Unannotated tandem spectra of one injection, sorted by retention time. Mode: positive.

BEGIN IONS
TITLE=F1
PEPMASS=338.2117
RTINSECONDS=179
333.208 2
304.202 2
279.146 7
261.132 6
251.143 2
245.132 4
238.140 3
237.132 30
233.136 3
223.151 2
221.109 2
220.108 12
211.148 3
209.138 5
205.140 2
197.125 2
178.136 2
171.111 2
166.061 19
164.122 2
143.111 3
117.074 10
116.071 100
110.071 4
86.095 4
END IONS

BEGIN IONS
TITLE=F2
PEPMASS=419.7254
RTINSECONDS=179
399.190 6
377.242 4
371.225 4
366.208 4
365.217 25
355.142 4
340.133 4
337.225 14
273.175 4
269.083 5
263.100 6
253.129 4
252.135 10
246.140 5
245.126 14
244.132 6
232.097 7
231.121 5
231.093 32
230.112 100
227.154 4
218.141 9
217.132 11
215.050 4
213.086 10
212.103 5
186.085 4
183.149 11
159.104 4
157.132 7
155.082 4
147.076 6
133.044 4
116.068 9
102.053 5
84.045 5
END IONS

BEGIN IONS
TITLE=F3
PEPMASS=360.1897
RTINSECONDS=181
360.193 100
358.268 13
358.213 24
358.185 12
356.176 9
328.150 10
322.207 9
263.137 14
263.113 13
253.138 11
248.120 10
245.185 9
235.127 13
232.119 12
230.157 10
229.109 12
228.138 14
227.150 11
227.128 11
223.126 12
213.126 13
190.094 10
167.163 11
166.088 12
166.068 12
150.095 13
142.066 14
136.075 12
133.052 11
120.082 14
118.082 10
117.076 12
116.055 10
115.081 11
103.056 16
86.090 10
END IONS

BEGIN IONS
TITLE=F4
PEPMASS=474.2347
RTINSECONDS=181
474.235 67
472.257 25
461.271 8
377.190 11
360.164 8
341.219 10
331.175 82
326.177 11
303.176 11
264.148 17
263.135 80
261.162 9
245.120 15
244.159 8
244.126 13
231.167 8
230.149 11
229.154 100
228.136 9
216.145 11
215.140 21
211.146 10
205.100 9
203.113 11
201.126 19
199.107 11
194.117 10
188.076 9
185.127 9
183.144 13
173.132 15
158.140 8
147.114 15
147.076 10
114.091 9
110.067 13
END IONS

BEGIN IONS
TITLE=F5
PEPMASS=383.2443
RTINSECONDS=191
343.197 3
326.234 16
323.194 3
310.194 7
272.135 3
251.155 3
246.136 4
245.126 15
244.126 100
239.133 4
229.159 7
227.100 5
226.116 3
215.136 5
214.162 6
213.161 39
212.138 4
212.115 5
211.140 11
211.115 5
209.103 4
203.090 3
197.128 8
186.169 5
185.162 32
183.154 4
170.133 3
169.134 7
147.078 10
134.040 3
130.036 3
126.065 4
121.061 3
116.066 8
110.075 3
86.097 5
END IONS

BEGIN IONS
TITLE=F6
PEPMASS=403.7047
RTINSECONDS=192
401.128 6
393.186 5
387.243 5
367.190 6
366.195 5
364.194 5
348.158 5
318.179 19
316.164 8
248.142 5
247.140 34
246.122 14
245.112 100
245.070 6
243.156 8
243.130 6
229.156 8
227.107 7
219.145 37
219.112 5
217.131 22
213.086 7
212.100 5
209.139 5
177.071 5
171.107 5
169.098 18
160.067 5
148.062 5
128.106 5
121.085 8
120.081 38
116.070 36
104.052 6
86.099 7
86.086 6
END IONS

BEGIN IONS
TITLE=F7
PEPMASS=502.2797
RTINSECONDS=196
500.229 12
472.285 12
455.260 21
425.254 12
365.217 20
343.204 17
341.143 14
340.157 33
329.192 14
308.193 12
294.165 12
286.133 16
245.127 29
235.104 12
232.111 15
231.098 27
230.110 100
229.150 54
226.117 21
225.102 12
218.124 38
217.120 59
217.088 15
215.136 76
213.088 26
207.114 13
199.144 37
183.144 31
173.130 36
171.145 28
168.146 12
120.053 12
116.068 47
101.068 15
100.850 12
86.096 15
END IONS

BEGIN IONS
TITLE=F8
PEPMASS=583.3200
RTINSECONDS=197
583.313 33
580.305 38
552.338 16
495.214 17
445.192 16
442.250 28
410.209 18
344.186 18
343.188 16
327.179 20
314.149 25
310.151 15
298.140 16
263.135 18
246.130 19
245.114 82
245.080 17
244.126 22
240.095 16
231.162 22
230.156 27
230.113 41
230.085 32
229.153 100
229.118 16
223.160 21
217.133 24
203.102 21
191.057 18
183.152 16
168.084 19
155.073 15
120.081 40
118.071 15
116.067 31
110.071 19
END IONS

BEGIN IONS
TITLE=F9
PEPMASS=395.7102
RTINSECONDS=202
394.197 8
383.227 10
380.196 8
350.220 7
325.186 6
325.159 7
318.134 7
295.172 8
287.162 7
267.169 7
261.124 48
246.131 19
245.126 45
237.134 8
235.161 6
234.124 13
233.122 27
230.149 8
229.153 100
217.128 21
217.097 14
213.112 12
198.128 7
183.156 10
183.098 7
181.174 6
178.123 11
176.051 7
166.083 12
155.079 8
136.073 24
127.092 6
120.082 12
116.071 23
110.072 11
86.093 11
END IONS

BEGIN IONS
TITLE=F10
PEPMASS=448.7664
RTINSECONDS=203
427.273 12
409.273 7
387.202 6
359.219 7
342.180 23
323.168 7
321.198 6
318.183 8
314.190 19
289.160 6
263.155 7
245.131 16
244.131 8
233.165 12
230.161 6
230.115 12
229.152 12
227.102 20
227.077 9
226.115 11
217.133 18
213.080 7
211.149 6
201.144 8
201.129 7
199.141 44
197.130 7
195.109 9
183.154 8
171.147 39
167.118 6
148.055 7
129.069 7
120.085 6
116.071 100
101.069 12
END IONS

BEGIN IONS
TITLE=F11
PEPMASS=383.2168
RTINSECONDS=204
376.199 4
368.240 22
357.209 5
339.197 5
325.186 5
300.153 7
299.147 24
275.156 9
270.186 5
257.169 5
256.163 10
255.161 33
254.146 5
248.171 5
247.141 8
244.128 6
243.103 4
238.139 6
229.156 4
226.124 5
224.111 5
215.143 8
212.093 4
204.114 6
185.149 5
164.120 4
164.075 4
148.050 5
134.070 8
117.077 9
116.069 100
109.073 5
102.058 5
93.042 5
86.098 5
83.059 5
END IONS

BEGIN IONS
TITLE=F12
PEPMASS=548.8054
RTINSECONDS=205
507.266 6
455.256 13
427.254 7
365.219 17
360.186 7
342.184 14
337.223 27
326.203 6
294.184 5
293.182 6
270.179 27
265.192 11
263.136 19
252.147 11
246.117 15
245.115 83
244.131 13
240.171 7
235.144 19
233.167 5
231.098 54
230.111 100
229.157 16
217.132 16
213.089 14
195.110 9
194.114 7
183.148 12
172.115 6
171.112 21
169.133 7
167.083 6
155.083 6
143.114 6
136.078 10
116.071 6
END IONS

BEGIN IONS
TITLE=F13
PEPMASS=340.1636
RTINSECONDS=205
340.164 100
338.155 4
322.143 4
314.183 5
313.186 3
309.186 3
275.168 3
250.109 4
243.111 3
239.055 3
235.125 14
234.122 94
234.088 4
233.115 14
230.132 4
229.151 3
225.097 4
219.101 5
215.137 4
209.086 4
195.113 5
191.102 3
190.102 5
188.067 3
182.083 4
171.116 3
169.081 5
169.051 4
166.085 3
155.090 5
151.089 5
147.102 4
140.146 3
126.120 5
126.056 5
106.041 3
END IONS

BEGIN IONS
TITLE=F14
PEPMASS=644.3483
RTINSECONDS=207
584.324 6
583.324 17
531.291 4
455.261 11
427.273 4
378.162 4
345.184 15
344.179 100
343.180 7
342.177 12
326.203 7
321.153 4
319.209 9
307.164 5
297.180 6
291.214 4
279.168 4
251.177 4
247.126 4
245.121 8
242.153 4
230.115 4
229.156 5
229.119 8
227.103 18
217.132 4
216.122 6
215.138 5
211.142 14
208.071 9
199.105 12
195.104 3
186.122 5
183.147 8
178.132 4
116.071 6
END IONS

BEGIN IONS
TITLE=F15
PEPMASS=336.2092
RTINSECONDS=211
314.187 7
306.212 9
296.184 27
294.266 9
294.174 10
280.156 8
279.169 15
266.183 8
264.142 6
264.119 6
245.126 37
227.200 8
217.135 6
213.159 16
199.142 22
199.121 12
198.133 10
197.127 17
195.114 25
195.053 6
182.113 5
174.128 6
171.149 52
169.081 8
167.120 27
166.089 8
151.114 10
150.057 10
133.103 16
132.100 100
126.042 10
120.079 78
120.054 7
98.064 10
86.097 24
END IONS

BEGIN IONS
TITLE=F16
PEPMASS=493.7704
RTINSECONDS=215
491.223 5
480.291 8
480.264 8
400.200 6
399.199 8
383.229 13
365.220 12
338.213 5
337.222 17
303.164 4
302.154 4
286.176 6
263.135 24
252.132 6
245.124 24
240.168 10
240.142 5
235.144 25
233.142 5
230.153 8
229.153 53
217.130 18
211.147 5
199.142 10
197.123 7
195.105 4
183.148 14
171.149 6
171.134 4
155.075 8
147.080 5
136.075 14
120.085 4
117.074 12
116.070 100
110.074 5
END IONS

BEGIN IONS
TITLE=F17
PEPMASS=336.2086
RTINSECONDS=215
329.115 13
322.959 8
309.133 10
308.185 9
298.204 10
296.195 8
294.164 7
279.169 21
279.137 8
266.194 11
253.144 9
246.089 10
245.130 17
244.137 10
228.164 12
217.128 12
216.149 7
212.091 13
201.120 23
199.135 14
199.113 15
197.121 11
195.115 28
183.146 9
175.091 10
171.148 100
171.099 10
169.134 12
167.116 7
133.104 13
132.100 19
126.055 10
121.088 8
120.079 55
103.055 16
END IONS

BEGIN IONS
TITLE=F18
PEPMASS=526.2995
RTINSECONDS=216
526.299 100
441.245 2
414.216 3
413.211 8
396.225 4
395.227 16
326.205 2
313.168 5
312.168 21
296.138 2
295.141 3
284.172 5
278.152 3
268.145 4
265.144 2
264.141 3
256.149 2
255.145 3
245.114 3
244.130 4
230.106 3
229.153 17
227.154 11
216.143 5
215.137 25
213.121 2
199.091 2
183.151 3
181.093 7
175.104 3
171.088 6
169.129 4
168.079 3
158.082 7
117.074 2
116.069 7
END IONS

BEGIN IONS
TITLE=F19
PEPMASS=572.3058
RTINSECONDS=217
572.305 9
569.306 4
565.311 5
554.323 5
466.225 5
456.269 6
442.757 4
409.245 4
344.185 8
344.169 9
342.169 4
323.162 4
316.169 7
306.149 8
305.146 5
277.145 4
245.109 9
244.132 6
231.111 10
230.153 16
230.113 50
229.153 100
227.101 5
217.130 12
215.140 11
214.119 4
213.158 4
211.142 8
199.143 10
197.091 17
185.164 4
183.147 6
173.088 5
171.152 8
136.077 5
110.074 4
END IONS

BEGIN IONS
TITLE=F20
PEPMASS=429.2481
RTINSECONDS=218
429.248 28
427.271 5
412.190 4
384.199 6
383.198 4
382.189 5
317.174 6
316.160 11
312.170 5
300.176 6
300.109 8
299.105 48
299.018 5
298.175 23
271.110 10
255.153 4
255.115 4
247.119 4
244.128 7
230.158 22
229.154 100
229.101 4
229.073 6
227.152 14
226.116 3
216.150 4
215.141 5
202.050 6
185.096 4
183.145 10
174.059 27
171.095 11
159.094 5
158.082 5
130.059 5
116.072 4
END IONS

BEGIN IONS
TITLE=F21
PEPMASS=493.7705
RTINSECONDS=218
492.256 17
491.290 11
491.219 12
480.284 12
383.230 10
379.201 11
371.236 10
365.220 15
360.198 10
324.137 10
323.104 10
264.148 14
263.138 13
245.131 14
235.136 21
231.154 9
230.155 17
229.154 30
219.152 12
217.137 13
215.137 13
215.099 15
213.120 10
211.138 12
206.093 10
195.134 14
195.113 13
184.046 14
173.126 23
173.093 10
144.082 20
137.081 9
118.094 16
117.076 13
116.071 100
78.071 11
END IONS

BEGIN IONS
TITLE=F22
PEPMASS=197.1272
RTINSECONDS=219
197.124 100
170.140 10
169.135 14
165.080 6
98.052 9
END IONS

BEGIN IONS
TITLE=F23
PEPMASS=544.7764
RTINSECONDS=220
542.776 5
454.193 18
453.206 10
436.175 6
377.172 5
376.179 9
343.164 6
342.171 14
326.206 6
325.142 11
311.100 5
285.118 5
279.138 6
263.142 10
261.124 13
247.151 11
245.117 13
244.124 11
244.085 11
233.128 18
230.156 9
230.104 6
229.150 69
215.130 5
213.086 6
212.114 6
211.106 37
200.136 8
195.116 6
183.146 6
169.129 6
141.100 7
136.075 16
116.071 100
102.058 6
86.095 5
END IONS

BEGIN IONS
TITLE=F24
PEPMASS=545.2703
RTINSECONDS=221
545.274 14
509.320 13
489.272 15
453.210 21
426.232 14
376.187 19
347.164 13
344.174 13
342.176 15
326.189 17
325.147 24
305.075 11
303.152 16
279.135 15
271.111 12
263.136 11
251.144 17
245.118 29
245.091 17
244.129 18
230.159 13
230.112 35
229.151 87
229.096 15
215.120 16
213.157 17
213.118 13
212.106 15
211.111 27
206.144 13
197.129 18
185.131 13
184.154 12
169.832 14
166.082 12
116.070 100
END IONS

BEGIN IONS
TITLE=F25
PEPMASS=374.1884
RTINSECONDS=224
372.191 18
357.158 9
330.184 6
284.135 6
279.137 24
261.116 17
259.114 9
250.098 6
246.115 8
244.168 15
243.132 7
234.181 10
233.132 74
231.170 9
231.111 8
217.128 9
212.142 9
209.130 7
206.046 8
198.124 6
193.099 8
188.066 7
185.108 12
185.086 6
184.155 6
183.152 13
176.114 7
158.086 8
136.075 17
120.084 8
120.057 10
116.070 100
116.049 8
116.017 9
104.051 7
84.042 7
END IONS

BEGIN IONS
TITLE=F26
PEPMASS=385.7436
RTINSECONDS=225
384.168 21
376.209 15
348.184 16
343.186 23
342.187 25
329.160 16
327.158 20
324.154 15
303.171 18
301.078 16
296.167 15
279.169 30
267.132 24
239.132 16
226.112 22
225.190 16
217.133 24
215.139 40
200.147 26
199.143 73
197.133 28
194.114 23
172.118 16
171.145 31
171.128 20
169.135 26
169.114 18
167.111 16
166.125 32
148.059 20
132.102 100
126.046 16
123.058 17
120.081 28
116.073 15
103.051 16
END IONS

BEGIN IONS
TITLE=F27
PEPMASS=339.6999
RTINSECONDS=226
326.206 20
326.142 21
325.212 10
325.184 10
319.129 9
304.104 12
303.310 11
298.108 12
294.183 13
294.139 12
293.171 10
283.209 11
279.102 11
277.100 6
265.176 22
263.135 10
260.168 6
244.119 16
240.105 10
239.111 3
237.186 14
215.139 12
212.113 88
196.124 25
195.082 12
192.100 21
185.105 13
185.088 10
147.086 18
132.103 24
116.070 100
99.058 14
END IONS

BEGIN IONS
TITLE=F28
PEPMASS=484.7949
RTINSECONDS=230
482.273 21
474.274 31
473.247 15
461.239 23
419.273 17
397.244 25
394.227 15
392.251 20
376.226 14
369.242 15
360.167 21
345.707 14
314.176 14
298.180 14
262.160 15
253.170 17
234.126 13
229.153 100
229.122 17
218.137 21
215.139 46
212.107 14
205.098 14
202.086 15
199.102 29
186.128 13
183.152 26
181.131 15
171.117 19
169.133 24
156.119 14
132.101 89
130.064 14
128.027 14
120.080 43
116.069 24
END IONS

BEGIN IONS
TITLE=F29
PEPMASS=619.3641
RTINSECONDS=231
617.326 22
616.853 21
583.307 25
566.287 18
455.244 21
441.249 20
428.276 17
427.262 22
409.200 18
365.220 18
358.212 27
344.175 68
342.178 44
326.216 16
312.224 18
245.942 16
245.112 43
244.131 40
230.154 16
230.109 16
229.151 100
229.109 22
227.103 22
227.074 21
226.082 15
217.131 40
215.143 15
213.159 23
212.101 16
201.121 19
199.105 21
185.159 16
185.137 15
171.147 17
118.089 34
116.070 35
END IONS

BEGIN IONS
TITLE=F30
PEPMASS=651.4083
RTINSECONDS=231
651.414 35
644.340 23
594.332 18
530.211 36
514.578 22
513.217 22
463.246 26
440.249 18
409.280 22
395.266 20
369.247 21
360.205 31
354.168 22
344.181 37
343.185 32
342.183 19
329.231 23
328.216 30
326.189 26
310.136 18
245.109 73
244.122 89
243.131 23
235.133 22
231.112 26
230.157 22
230.107 87
229.151 72
227.104 24
224.149 28
217.134 21
217.093 31
216.137 35
215.137 100
201.098 21
185.167 22
END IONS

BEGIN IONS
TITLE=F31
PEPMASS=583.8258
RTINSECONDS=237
568.230 9
566.310 9
555.325 11
472.290 11
456.279 13
455.266 16
361.189 20
360.189 44
360.127 8
345.183 23
344.181 100
342.182 34
326.213 10
294.170 8
266.169 9
263.138 9
247.144 10
245.111 25
242.166 14
242.095 9
241.153 59
235.101 8
230.158 11
230.112 17
229.153 8
229.112 20
228.103 12
227.100 39
217.109 12
213.161 28
213.139 9
201.123 10
200.108 9
199.104 14
195.108 17
173.132 9
END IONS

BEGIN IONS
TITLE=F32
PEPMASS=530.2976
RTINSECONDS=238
530.293 87
513.247 15
400.212 13
377.198 27
341.227 13
339.222 15
339.173 14
338.213 16
326.194 24
314.173 15
298.214 14
294.141 15
293.104 21
284.132 25
283.107 22
282.081 12
263.044 21
258.166 17
255.095 17
245.124 20
235.145 27
233.145 14
230.156 19
229.150 100
215.122 28
205.067 19
203.073 12
199.087 13
185.059 19
176.084 21
161.078 19
159.081 15
155.073 12
127.086 16
120.076 25
116.071 15
END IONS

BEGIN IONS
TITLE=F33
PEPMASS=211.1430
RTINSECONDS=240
211.144 100
183.150 13
END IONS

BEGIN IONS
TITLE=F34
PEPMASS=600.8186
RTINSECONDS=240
576.345 12
574.286 11
547.308 12
471.272 12
461.297 11
455.259 12
411.219 47
383.234 25
369.211 16
361.179 13
328.228 14
324.127 11
308.158 12
304.133 11
302.156 16
286.176 24
277.125 14
268.170 14
263.134 11
261.108 16
258.113 11
256.097 12
252.138 15
251.149 13
246.132 18
245.109 21
230.173 24
229.153 100
229.124 37
186.120 14
185.165 14
183.144 17
183.121 11
154.122 13
145.105 11
116.070 17
END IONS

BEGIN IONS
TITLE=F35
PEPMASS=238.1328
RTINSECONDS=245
238.132 100
223.111 2
222.117 3
221.104 2
221.087 2
209.090 2
206.083 3
194.119 3
183.096 2
171.219 1
167.070 1
166.930 1
166.837 1
165.133 4
164.073 5
163.075 26
139.092 3
121.075 7
117.093 3
105.032 13
END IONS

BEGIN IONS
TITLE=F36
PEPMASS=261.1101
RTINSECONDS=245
261.108 100
245.193 6
106.305 4
END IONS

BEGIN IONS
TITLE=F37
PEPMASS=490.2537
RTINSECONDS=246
488.278 3
482.286 3
475.285 3
472.232 6
376.154 3
360.170 3
359.147 15
346.179 5
342.079 3
313.228 5
296.160 5
293.126 3
275.121 4
263.152 4
255.076 4
240.094 4
235.109 6
232.143 3
230.166 9
230.062 4
229.153 100
228.122 4
220.049 4
218.136 6
211.136 4
189.134 3
184.153 3
184.075 4
161.103 4
121.084 4
118.083 6
117.074 4
116.073 6
91.055 3
86.096 6
84.082 4
END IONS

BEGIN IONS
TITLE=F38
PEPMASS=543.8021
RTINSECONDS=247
539.329 4
531.268 5
479.248 4
471.282 4
432.234 7
420.133 5
392.185 5
376.204 5
374.176 4
370.181 5
358.197 4
352.172 4
345.186 5
337.233 10
326.213 8
316.178 5
284.165 5
267.120 4
261.134 13
246.122 4
244.098 5
233.139 5
230.157 9
229.155 35
229.112 10
227.122 5
218.087 4
215.136 5
207.111 5
190.102 5
183.144 5
175.112 4
120.052 7
117.075 4
116.070 100
86.097 4
END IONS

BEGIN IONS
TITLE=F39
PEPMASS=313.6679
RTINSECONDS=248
309.069 2
303.033 2
302.133 10
301.130 37
277.215 5
274.139 14
273.134 100
269.159 2
228.113 2
227.131 2
217.078 4
212.148 2
211.134 5
207.054 3
206.055 19
205.067 2
200.157 8
188.048 4
184.153 2
183.151 15
178.902 2
178.061 13
165.126 2
160.052 4
146.076 3
117.076 6
116.071 66
109.102 3
97.089 2
86.098 5
END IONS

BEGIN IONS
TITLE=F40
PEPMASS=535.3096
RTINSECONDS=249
535.316 100
517.200 6
419.228 7
418.236 21
398.246 7
326.201 13
322.180 7
321.185 26
310.210 8
294.184 45
293.186 80
266.188 9
265.191 31
265.167 18
255.101 9
251.166 8
245.060 6
237.184 11
231.149 7
230.118 17
229.067 6
213.123 9
212.109 8
211.155 7
194.990 8
191.125 7
186.119 9
183.110 7
182.118 21
181.113 7
180.099 50
173.114 11
166.084 7
133.089 8
116.076 11
91.077 7
END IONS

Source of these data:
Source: Staphylococcus warneri
Acquired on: maXis
Extract: methanol
Medium: Tryptic Soy Broth
Setting: healthy human skin isolate
Material: bacterial culture supernatant extract
Study: Staphylococcus healthy skin isolates
